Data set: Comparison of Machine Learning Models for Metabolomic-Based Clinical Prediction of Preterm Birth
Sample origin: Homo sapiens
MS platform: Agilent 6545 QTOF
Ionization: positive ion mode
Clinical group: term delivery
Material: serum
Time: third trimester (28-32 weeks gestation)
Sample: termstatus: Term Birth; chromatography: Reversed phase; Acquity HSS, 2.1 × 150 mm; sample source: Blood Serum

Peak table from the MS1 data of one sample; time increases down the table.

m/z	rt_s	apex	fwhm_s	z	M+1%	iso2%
157.083	41	7.6e2	26	-	-	-
100.024	44	1.1e3	4	-	-	-
74.531	44	6.4e2	3	-	-	-
126.999	45	8.3e2	3	-	-	-
68.982	45	5.7e2	3	-	-	-
128.019	45	1.6e3	4	-	-	-
151.035	45	1.1e3	3	-	-	-
86.993	45	8.4e2	3	-	-	-
74.033	45	8.1e2	3	-	-	-
83.015	45	6.9e2	3	-	-	-
84.011	45	9.0e2	3	-	-	-
130.086	46	2.2e3	2	-	-	-
295.149	46	1.6e3	2	-	-	-
291.155	46	1.2e3	2	-	-	-
471.217	46	9.9e2	2	-	-	-
146.081	46	6.7e2	1	-	-	-
331.147	47	2.1e3	4	1	13	-
310.186	47	8.7e2	3	-	-	-
204.957	47	6.9e2	3	-	-	-
340.931	47	5.9e2	3	-	-	-
272.944	47	1.2e3	2	-	-	-
408.917	47	5.3e2	2	-	-	-
189.160	47	1.3e3	4	-	-	-
156.077	48	8.5e2	5	-	-	-
421.116	49	9.2e2	2	-	-	-
177.061	49	5.2e2	2	-	-	-
906.823	49	3.2e3	2	-	-	-
353.129	49	2.5e3	3	-	-	-
974.809	49	1.9e3	2	-	-	-
489.103	49	1.3e3	3	-	-	-
668.868	49	1.2e3	2	-	-	-
327.051	49	1.1e3	3	-	-	-
212.040	49	8.2e2	4	-	-	-
600.880	49	7.0e2	2	-	-	-
200.040	49	6.8e2	3	-	-	-
310.912	49	6.3e2	3	-	-	-
736.855	49	1.1e3	2	-	-	-
378.899	49	1.0e3	3	-	-	-
446.886	49	9.6e2	3	-	-	-
872.828	49	7.5e2	2	-	-	-
804.842	49	7.5e2	2	-	-	-
514.873	49	5.4e2	2	-	-	-
624.845	50	1.7e3	1	-	-	-
420.884	50	3.4e3	1	-	-	-
352.896	50	3.2e3	2	-	-	-
488.871	50	2.3e3	1	-	-	-
422.881	50	1.0e3	1	-	-	-
284.909	50	9.4e2	2	-	-	-
354.894	50	8.9e2	2	-	-	-
416.066	51	2.5e3	2	-	-	-
221.018	51	1.6e3	3	-	-	-
410.855	51	1.3e3	2	-	-	-
412.852	51	1.0e3	1	-	-	-
478.842	51	9.4e2	1	-	-	-
232.896	51	9.2e2	2	-	-	-
546.829	51	8.3e2	1	-	-	-
344.865	51	5.9e2	2	-	-	-
484.052	51	9.7e2	2	-	-	-
342.868	51	8.6e2	2	-	-	-
400.826	51	6.7e2	2	-	-	-
470.810	51	5.8e2	1	-	-	-
364.053	51	1.2e3	2	-	-	-
274.880	51	7.8e2	3	-	-	-
258.110	52	1.3e3	3	-	-	-
208.891	52	1.0e3	3	-	-	-
402.823	52	5.8e2	2	-	-	-
206.894	53	1.9e3	3	-	-	-
156.043	53	1.7e3	2	-	-	-
200.069	53	6.0e2	2	-	-	-
266.849	53	7.5e2	2	-	-	-
264.852	53	6.5e2	3	-	-	-
392.794	53	5.1e2	2	-	-	-
287.243	53	1.8e3	2	-	-	-
137.071	53	6.0e2	3	-	-	-
152.022	54	1.9e3	3	-	-	-
249.107	54	1.1e3	1	-	-	-
60.080	54	5.7e2	6	-	-	-
316.110	54	5.2e2	9	-	-	-
219.027	54	1.1e3	6	-	-	-
383.115	54	1.1e3	15	-	-	-
164.125	54	9.0e2	8	-	-	-
548.609	54	5.4e2	3	-	-	-
129.102	54	5.3e2	7	-	-	-
432.692	55	1.1e3	4	-	-	-
96.922	55	1.1e3	5	-	-	-
138.906	55	5.7e2	6	-	-	-
376.730	55	5.6e2	4	-	-	-
254.824	55	2.4e3	4	-	-	-
374.734	55	1.2e3	4	-	-	-
490.651	55	7.5e2	4	-	-	-
370.740	55	7.5e2	4	-	-	-
256.821	55	3.3e3	4	-	-	-
196.865	55	1.9e3	5	-	-	-
314.778	55	1.6e3	4	-	-	-
372.737	55	1.5e3	4	-	-	-
82.945	55	1.1e3	7	-	-	-
154.059	55	8.3e2	7	-	-	-
428.698	55	5.8e2	4	-	-	-
434.689	55	5.4e2	3	-	-	-
198.862	56	1.8e3	4	-	-	-
